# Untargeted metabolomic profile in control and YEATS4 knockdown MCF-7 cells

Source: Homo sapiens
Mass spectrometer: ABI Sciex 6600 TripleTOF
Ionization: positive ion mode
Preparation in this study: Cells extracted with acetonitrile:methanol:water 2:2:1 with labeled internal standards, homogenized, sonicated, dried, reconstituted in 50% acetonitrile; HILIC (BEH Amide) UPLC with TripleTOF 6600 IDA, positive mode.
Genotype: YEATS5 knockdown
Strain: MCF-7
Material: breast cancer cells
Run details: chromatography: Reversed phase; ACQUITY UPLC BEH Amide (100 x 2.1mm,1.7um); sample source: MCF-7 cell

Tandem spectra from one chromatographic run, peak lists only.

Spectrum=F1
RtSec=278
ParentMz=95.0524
41.042	6
50.019	6
51.026	45
53.041	6
54.036	6
55.020	6
65.042	9
77.042	100
77.961	3
95.056	12
//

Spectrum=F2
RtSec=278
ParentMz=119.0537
40.027	4
55.055	36
56.059	100
57.060	15
58.062	22
60.053	5
65.041	72
72.082	28
73.085	55
91.057	54
//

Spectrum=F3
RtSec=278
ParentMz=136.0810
65.039	20
77.040	5
91.057	100
107.051	16
119.052	4
//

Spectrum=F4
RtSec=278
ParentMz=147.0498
56.051	3
65.039	37
77.042	4
84.083	36
91.056	100
119.052	27
//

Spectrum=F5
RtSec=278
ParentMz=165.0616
53.042	6
65.038	10
77.041	66
83.000	24
91.058	51
95.051	100
103.057	6
111.007	13
119.052	31
123.047	27
//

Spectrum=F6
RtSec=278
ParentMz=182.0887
77.041	7
91.057	100
95.052	36
107.052	4
119.053	55
123.048	40
136.080	33
//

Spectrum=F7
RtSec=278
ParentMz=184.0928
77.041	4
83.000	4
91.057	100
92.059	5
95.052	31
119.053	32
121.056	5
123.047	36
125.052	4
136.080	28
//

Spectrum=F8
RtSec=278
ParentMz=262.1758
60.082	5
83.054	5
85.032	100
101.062	6
103.042	12
144.104	6
//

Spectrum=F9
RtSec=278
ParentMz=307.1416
85.030	6
110.076	8
119.055	15
123.047	30
136.080	100
147.047	19
152.064	6
165.061	81
182.086	28
272.107	7
//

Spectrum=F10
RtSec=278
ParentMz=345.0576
163.974	100
165.061	3
181.986	4
300.031	9
//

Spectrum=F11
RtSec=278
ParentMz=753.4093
129.995	1
139.983	1
150.952	1
163.978	5
164.937	1
181.990	1
202.817	1
512.027	1
647.074	1
753.406	100
//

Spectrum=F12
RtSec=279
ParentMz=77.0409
40.020	43
42.949	43
43.494	50
45.065	43
46.019	43
50.016	43
51.027	100
55.098	43
70.479	50
74.484	50
//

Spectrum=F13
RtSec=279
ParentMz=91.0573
41.039	7
51.023	9
62.020	9
63.023	11
65.042	100
91.058	33
//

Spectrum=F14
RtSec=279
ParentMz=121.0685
51.023	22
53.041	34
59.065	22
65.038	45
73.084	22
77.040	100
78.047	22
91.058	34
95.053	22
104.059	56
//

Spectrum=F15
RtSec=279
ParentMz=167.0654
78.045	10
79.057	5
84.998	19
92.059	5
93.076	5
103.057	10
104.062	66
113.004	13
120.083	16
121.086	100
//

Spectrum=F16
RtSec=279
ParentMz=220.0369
56.966	50
70.070	75
85.035	50
87.040	50
102.971	75
130.072	75
132.999	75
145.084	50
157.084	100
206.022	75
//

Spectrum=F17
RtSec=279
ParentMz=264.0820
51.067	20
60.046	20
67.983	40
83.001	100
85.029	20
86.035	40
102.975	40
111.008	60
136.085	40
203.061	60
//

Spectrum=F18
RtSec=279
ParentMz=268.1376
136.065	18
155.047	100
268.137	13
//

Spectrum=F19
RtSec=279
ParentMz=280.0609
56.967	30
98.979	100
147.988	70
149.027	28
150.031	54
174.027	32
176.046	50
202.023	47
206.022	55
220.036	88
//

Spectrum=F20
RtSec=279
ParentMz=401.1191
70.065	22
141.106	22
147.986	18
169.107	31
176.044	8
206.018	11
220.036	100
238.041	12
356.092	9
401.118	14
//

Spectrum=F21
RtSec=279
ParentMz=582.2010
56.946	5
81.059	5
110.970	5
220.038	31
233.162	10
356.106	10
399.898	10
401.110	100
424.137	10
522.107	10
//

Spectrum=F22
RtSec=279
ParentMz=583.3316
73.931	16
144.933	16
155.203	16
164.924	16
401.118	100
402.124	63
425.142	47
452.076	31
464.265	31
539.314	31
//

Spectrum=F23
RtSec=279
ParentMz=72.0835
42.036	100
55.056	14
56.051	45
57.061	59
//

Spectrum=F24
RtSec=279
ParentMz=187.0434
56.052	4
57.036	4
94.992	38
113.003	100
//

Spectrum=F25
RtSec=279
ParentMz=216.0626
54.986	7
56.967	12
94.994	7
98.978	100
113.001	13
126.023	4
156.041	4
//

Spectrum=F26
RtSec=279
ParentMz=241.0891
98.979	100
123.059	4
154.072	3
//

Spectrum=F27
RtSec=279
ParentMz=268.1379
72.082	6
86.097	13
118.089	6
124.011	13
125.072	6
132.106	16
136.070	16
143.123	6
155.047	100
268.141	13
//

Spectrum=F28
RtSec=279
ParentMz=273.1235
56.967	35
72.084	17
72.964	22
83.977	11
126.027	28
138.026	22
139.009	22
156.039	100
167.044	17
174.051	17
//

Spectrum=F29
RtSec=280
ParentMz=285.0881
56.965	18
72.964	7
121.994	60
126.028	7
140.007	86
156.037	28
168.003	100
174.053	5
186.012	4
239.074	17
//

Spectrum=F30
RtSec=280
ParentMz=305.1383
95.063	24
110.075	67
112.089	62
150.060	100
214.104	32
226.106	40
232.118	35
243.129	35
244.116	33
270.099	73
//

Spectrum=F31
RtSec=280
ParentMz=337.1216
110.076	26
112.092	33
130.050	24
147.988	24
150.058	51
214.104	22
220.036	100
226.104	37
243.137	32
270.099	63
//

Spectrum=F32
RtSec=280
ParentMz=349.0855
56.965	6
140.005	10
147.986	24
167.997	13
176.044	10
202.027	7
206.018	6
220.034	100
238.050	7
349.081	9
//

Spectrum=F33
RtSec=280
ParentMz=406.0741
118.920	10
150.953	76
192.963	26
206.024	16
206.985	26
220.034	60
224.992	100
287.015	21
332.048	30
374.041	16
//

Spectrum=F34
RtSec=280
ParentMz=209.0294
55.056	100
56.050	11
57.058	25
59.049	5
72.084	73
//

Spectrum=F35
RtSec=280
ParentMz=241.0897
54.986	3
72.081	4
98.978	100
123.059	5
//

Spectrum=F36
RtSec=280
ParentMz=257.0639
56.964	5
72.084	3
86.100	4
98.978	100
116.992	3
126.027	4
139.012	4
156.041	18
198.050	3
216.060	3
//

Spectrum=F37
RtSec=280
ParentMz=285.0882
56.965	10
72.959	10
98.978	14
121.997	56
126.025	8
140.007	88
156.041	62
168.003	100
186.016	8
239.081	45
//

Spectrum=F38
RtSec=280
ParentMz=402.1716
70.067	18
140.008	32
141.108	16
142.110	11
168.004	26
169.099	25
170.106	17
224.992	14
273.121	43
285.085	100
//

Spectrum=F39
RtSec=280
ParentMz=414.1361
140.007	4
168.003	24
239.081	18
257.083	6
273.119	4
285.088	100
297.047	4
303.099	4
//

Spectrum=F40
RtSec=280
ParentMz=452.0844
118.087	4
168.006	5
285.095	7
303.091	4
323.039	26
323.153	5
334.999	23
341.051	4
353.020	4
452.082	100
//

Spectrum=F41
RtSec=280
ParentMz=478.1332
118.094	4
206.022	4
220.034	36
305.094	4
331.070	6
337.125	4
349.083	100
437.103	19
448.018	6
466.098	6
//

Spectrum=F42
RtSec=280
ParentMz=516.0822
101.104	4
118.106	4
201.139	4
220.042	11
258.143	7
335.010	7
349.091	7
387.036	15
456.092	7
516.080	100
//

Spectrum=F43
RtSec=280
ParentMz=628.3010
55.059	2
171.156	2
250.014	2
280.922	2
387.047	4
511.156	4
516.093	11
557.248	6
568.122	9
628.301	100
//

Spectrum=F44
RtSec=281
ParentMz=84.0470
40.002	8
41.040	28
42.036	100
43.019	19
43.923	8
47.016	8
49.022	8
56.053	28
68.050	9
84.047	19
//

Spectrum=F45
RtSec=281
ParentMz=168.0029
45.032	25
56.052	100
56.963	25
60.045	25
66.020	25
67.056	25
70.068	50
84.047	75
120.084	75
122.092	50
//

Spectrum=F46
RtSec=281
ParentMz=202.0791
72.081	12
84.044	24
91.056	12
98.982	12
101.010	12
102.968	12
118.066	61
119.076	55
154.046	12
156.044	100
//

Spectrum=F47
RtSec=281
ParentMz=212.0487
56.947	33
82.998	33
84.044	33
109.084	67
111.010	33
122.053	33
124.084	67
140.005	33
156.044	100
166.036	67
//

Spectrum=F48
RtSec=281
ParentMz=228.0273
83.062	4
84.048	3
93.046	4
95.063	3
110.075	100
121.995	3
156.083	10
//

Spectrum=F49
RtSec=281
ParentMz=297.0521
83.060	12
95.066	12
110.075	100
121.994	18
140.013	12
149.026	12
182.098	24
196.942	12
214.966	24
256.045	12
//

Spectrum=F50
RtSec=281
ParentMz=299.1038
56.961	25
72.082	25
136.080	50
140.005	75
156.039	75
157.043	100
165.061	50
167.060	75
168.001	75
191.072	100
//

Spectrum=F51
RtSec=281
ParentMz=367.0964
112.013	23
124.014	9
147.989	12
156.002	100
202.025	9
220.038	45
238.047	9
265.978	9
292.066	9
337.091	15
//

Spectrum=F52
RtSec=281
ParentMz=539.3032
156.002	4
220.038	2
268.181	1
282.049	1
283.065	1
323.178	1
369.189	1
440.232	14
495.271	2
539.301	100
//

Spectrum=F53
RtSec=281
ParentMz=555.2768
64.059	3
128.166	2
131.933	2
144.026	2
440.235	5
456.203	6
511.249	5
539.307	27
553.568	3
555.275	100
//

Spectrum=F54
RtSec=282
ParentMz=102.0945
41.041	60
42.035	24
43.056	24
44.979	24
46.996	24
56.057	12
58.067	100
59.076	36
72.046	12
74.010	24
//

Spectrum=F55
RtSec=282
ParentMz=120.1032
43.018	12
55.053	12
58.066	96
59.073	47
60.083	11
72.082	14
77.041	54
91.057	16
102.094	100
103.058	39
//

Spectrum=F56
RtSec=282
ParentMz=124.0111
42.034	100
83.001	10
111.008	4
//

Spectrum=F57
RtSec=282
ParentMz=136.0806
65.042	14
77.042	3
91.057	100
94.042	4
107.054	14
119.039	14
//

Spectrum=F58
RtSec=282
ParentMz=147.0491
41.040	7
56.050	11
64.928	22
65.041	22
69.034	7
77.038	7
84.083	100
91.056	86
103.055	7
119.052	24
//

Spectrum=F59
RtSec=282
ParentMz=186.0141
54.956	16
56.967	16
58.980	31
81.054	16
83.000	31
84.080	31
84.997	100
91.060	31
103.014	31
113.001	47
//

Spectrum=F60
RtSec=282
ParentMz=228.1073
83.063	9
93.047	4
95.062	8
110.075	100
156.085	10
182.100	3
//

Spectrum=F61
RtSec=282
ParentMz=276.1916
60.082	13
69.070	56
85.032	100
86.100	22
97.069	13
98.979	41
110.075	57
115.078	34
143.118	10
156.039	13
//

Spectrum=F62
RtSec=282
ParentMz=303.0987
69.071	12
97.066	12
98.978	12
110.075	19
112.007	77
124.011	85
142.026	12
156.000	100
174.047	12
221.040	12
//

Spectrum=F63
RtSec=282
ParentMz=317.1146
70.068	24
72.082	24
86.101	24
98.982	48
124.012	48
140.055	36
154.076	36
156.000	100
200.084	85
216.072	48
//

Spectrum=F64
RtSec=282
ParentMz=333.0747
98.979	24
112.010	32
124.007	65
142.026	24
155.999	100
174.018	24
185.072	24
209.067	32
216.062	40
273.047	32
//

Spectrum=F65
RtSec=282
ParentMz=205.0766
56.967	15
85.030	51
86.035	31
118.068	92
132.083	23
142.071	23
143.083	23
144.090	38
146.065	100
170.069	23
//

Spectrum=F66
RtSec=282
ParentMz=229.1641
58.065	12
60.083	12
70.067	100
96.082	5
110.073	3
111.076	5
114.056	8
124.078	11
142.090	75
229.162	55
//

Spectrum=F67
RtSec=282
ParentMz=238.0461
56.966	100
70.068	50
72.962	27
96.999	34
110.032	34
114.059	27
126.025	67
142.090	67
156.039	88
229.164	83
//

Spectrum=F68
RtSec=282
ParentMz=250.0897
56.970	25
72.086	25
72.962	50
84.954	25
90.114	50
96.997	25
156.037	100
168.105	50
186.112	75
232.128	50
//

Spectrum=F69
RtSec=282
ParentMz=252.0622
43.018	14
45.044	14
46.966	14
56.966	100
86.062	27
124.045	27
140.048	27
142.054	27
144.072	27
170.058	41
//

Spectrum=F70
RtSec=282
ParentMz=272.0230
70.067	100
75.030	24
98.978	59
99.983	24
117.079	24
152.088	24
154.940	36
156.955	24
169.141	24
172.951	24
//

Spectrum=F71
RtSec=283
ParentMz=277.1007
41.027	9
56.966	19
60.958	9
73.089	9
85.032	19
86.035	9
87.899	9
98.978	100
135.972	19
144.125	19
//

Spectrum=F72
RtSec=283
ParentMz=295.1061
72.083	50
98.965	50
118.092	50
136.899	50
158.034	50
162.022	50
163.974	100
166.003	50
169.981	50
178.019	50
//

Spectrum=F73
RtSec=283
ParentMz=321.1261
56.967	31
72.082	21
116.073	21
147.018	31
147.986	31
160.009	21
176.044	41
186.031	21
204.038	70
220.036	100
//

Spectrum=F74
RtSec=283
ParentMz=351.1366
56.968	8
78.986	8
87.099	8
147.991	33
170.056	25
220.038	100
231.076	17
238.045	17
262.146	17
306.113	17
//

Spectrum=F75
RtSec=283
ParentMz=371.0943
87.060	100
101.065	67
111.045	67
116.073	67
129.060	100
220.032	100
254.009	100
265.019	67
272.026	67
286.045	100
//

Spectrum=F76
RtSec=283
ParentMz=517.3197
86.097	84
118.087	33
145.099	33
173.096	100
189.128	33
228.142	50
329.193	84
337.194	33
382.232	50
400.232	84
//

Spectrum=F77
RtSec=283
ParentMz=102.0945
41.041	12
42.037	24
43.057	18
44.977	6
46.997	12
56.048	6
58.069	100
59.074	18
60.045	12
74.007	12
//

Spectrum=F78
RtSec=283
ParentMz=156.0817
41.039	9
56.050	13
56.966	13
58.067	9
68.051	13
81.051	9
82.054	22
83.063	96
93.047	50
110.075	100
//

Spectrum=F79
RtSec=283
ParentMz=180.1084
45.034	11
56.965	24
73.030	16
80.050	5
93.059	13
107.073	5
108.083	100
121.094	5
165.085	5
180.104	44
//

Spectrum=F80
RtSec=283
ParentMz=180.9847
54.986	8
98.979	100
//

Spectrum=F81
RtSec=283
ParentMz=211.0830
54.988	11
56.966	6
71.953	6
98.978	100
//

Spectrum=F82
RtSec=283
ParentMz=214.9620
54.986	8
56.966	23
70.068	23
84.083	15
98.978	100
112.927	31
142.960	15
154.938	64
172.950	23
183.120	15
//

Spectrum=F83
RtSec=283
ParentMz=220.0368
40.970	50
45.046	50
56.965	75
72.046	50
87.039	50
90.058	50
95.053	50
98.976	50
203.091	75
206.018	100
//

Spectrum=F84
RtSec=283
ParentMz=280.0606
56.964	15
57.071	23
98.979	100
132.998	23
147.989	70
149.032	67
150.031	99
202.025	48
206.018	70
220.040	37
//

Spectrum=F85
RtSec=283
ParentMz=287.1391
56.971	75
71.067	50
83.977	50
98.979	75
110.072	100
140.046	50
150.033	50
156.037	75
170.055	75
171.968	50
//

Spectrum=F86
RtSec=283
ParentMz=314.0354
56.966	11
72.962	11
98.978	7
126.027	11
156.037	100
167.048	7
173.062	7
174.049	15
214.960	57
273.124	37
//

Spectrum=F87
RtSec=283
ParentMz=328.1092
98.986	14
134.061	18
150.062	95
152.078	23
153.027	18
156.037	100
170.056	23
174.047	14
214.962	41
287.142	39
//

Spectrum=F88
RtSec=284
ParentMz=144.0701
41.008	4
42.034	3
44.052	3
56.050	4
58.065	8
58.983	15
81.078	4
84.084	100
102.974	12
124.061	4
//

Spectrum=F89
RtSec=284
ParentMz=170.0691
65.042	14
83.062	14
99.027	11
107.074	11
124.094	11
135.072	14
138.040	18
139.049	100
152.057	14
170.071	18
//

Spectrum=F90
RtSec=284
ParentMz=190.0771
70.067	50
81.055	25
84.086	50
86.099	75
107.070	25
112.077	25
124.095	25
141.045	50
154.056	50
172.060	100
//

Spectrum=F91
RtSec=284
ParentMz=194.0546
43.020	25
45.035	25
55.054	25
58.997	50
84.046	75
100.023	100
105.005	50
112.024	75
132.050	50
148.044	75
//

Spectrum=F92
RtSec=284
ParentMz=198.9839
40.968	7
54.982	7
56.968	15
57.936	15
85.946	15
86.989	15
98.978	100
99.981	22
126.966	22
144.960	22
//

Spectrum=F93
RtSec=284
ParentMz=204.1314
60.083	5
85.032	100
//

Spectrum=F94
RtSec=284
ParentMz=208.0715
60.082	5
85.032	100
144.109	3
//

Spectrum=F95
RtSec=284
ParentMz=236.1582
42.035	33
68.050	33
69.039	67
72.081	67
86.100	67
88.041	33
93.965	33
98.060	33
172.147	67
190.152	100
//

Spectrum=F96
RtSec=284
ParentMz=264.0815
67.983	100
82.999	67
85.026	67
86.035	67
98.979	67
113.075	67
147.022	100
158.034	67
176.041	100
203.059	67
//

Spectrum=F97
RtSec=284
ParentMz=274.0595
42.060	17
56.965	17
98.980	100
126.024	35
129.013	35
129.999	35
139.012	52
156.032	35
174.046	35
192.007	35
//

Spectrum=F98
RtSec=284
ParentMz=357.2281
40.960	20
70.067	100
86.096	20
98.976	20
127.978	20
158.079	20
160.026	20
169.141	80
244.142	80
272.033	40
//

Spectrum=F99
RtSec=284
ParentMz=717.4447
168.001	33
168.214	33
184.060	33
211.815	33
400.238	33
499.295	67
535.772	33
556.432	33
577.979	33
600.370	100
//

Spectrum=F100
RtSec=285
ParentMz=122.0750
41.044	86
48.995	86
51.039	86
54.036	100
57.037	86
58.070	86
59.894	86
63.074	86
64.037	86
69.082	86
//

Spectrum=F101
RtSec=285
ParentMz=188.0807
56.966	11
58.067	11
72.083	22
82.001	17
99.028	39
107.076	49
139.049	92
140.057	86
152.057	58
170.066	100
//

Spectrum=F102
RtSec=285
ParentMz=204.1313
60.083	8
85.035	100
//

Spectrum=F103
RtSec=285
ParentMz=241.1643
58.066	15
60.083	4
70.065	3
84.082	10
85.032	100
98.979	17
128.110	5
144.107	3
196.101	7
241.165	93
//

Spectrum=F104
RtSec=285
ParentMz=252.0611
56.965	6
58.066	6
70.070	3
84.083	5
98.978	21
128.108	6
144.109	5
170.051	8
196.105	8
241.163	100
//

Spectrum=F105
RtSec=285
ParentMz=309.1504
81.045	4
122.075	57
140.057	6
170.069	100
188.082	37
//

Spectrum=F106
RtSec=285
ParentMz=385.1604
81.046	8
122.075	41
139.049	6
140.057	11
152.052	6
170.071	100
188.078	47
204.038	6
227.067	6
272.015	8
//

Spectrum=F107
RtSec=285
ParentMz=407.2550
60.081	4
85.029	11
145.052	8
204.130	100
//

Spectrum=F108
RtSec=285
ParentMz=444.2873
60.085	4
85.034	6
118.088	4
144.109	4
145.060	4
204.130	100
241.169	8
327.076	4
384.031	4
403.080	6
//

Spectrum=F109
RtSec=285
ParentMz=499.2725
110.070	25
204.130	100
241.163	50
267.118	100
286.059	25
332.132	25
340.195	25
352.218	25
368.159	50
439.065	50
//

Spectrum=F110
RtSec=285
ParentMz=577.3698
50.990	33
86.083	33
86.924	33
143.041	33
216.252	33
271.158	33
392.240	33
473.326	33
481.260	33
577.375	100
//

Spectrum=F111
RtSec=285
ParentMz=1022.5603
74.927	100
77.043	100
365.325	100
365.653	100
555.262	100
874.598	100
903.096	100
930.045	100
962.568	100
974.113	100
//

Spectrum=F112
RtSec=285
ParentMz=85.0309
40.021	86
41.018	86
42.041	100
43.018	86
44.007	86
45.002	86
45.995	86
53.913	86
56.980	86
58.005	86
//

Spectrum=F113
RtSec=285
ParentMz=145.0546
40.042	33
40.977	29
42.035	29
46.024	29
51.894	33
53.020	29
62.928	100
76.942	33
81.052	33
85.086	33
//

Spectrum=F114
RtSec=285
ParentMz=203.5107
60.083	4
85.032	100
//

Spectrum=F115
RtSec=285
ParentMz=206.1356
60.081	9
85.030	100
86.034	30
87.036	39
//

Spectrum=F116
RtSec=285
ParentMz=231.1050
56.051	15
56.964	30
60.083	30
61.086	15
74.061	30
83.001	30
84.046	61
85.033	76
86.035	93
87.034	100
//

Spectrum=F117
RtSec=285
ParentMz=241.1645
58.067	19
70.067	3
84.084	11
98.099	2
98.979	18
128.112	6
144.107	2
168.110	1
196.103	10
241.165	100
//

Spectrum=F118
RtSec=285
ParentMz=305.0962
98.979	20
110.072	26
112.093	27
150.059	35
199.092	12
214.104	12
241.165	100
243.133	11
244.116	11
270.099	22
//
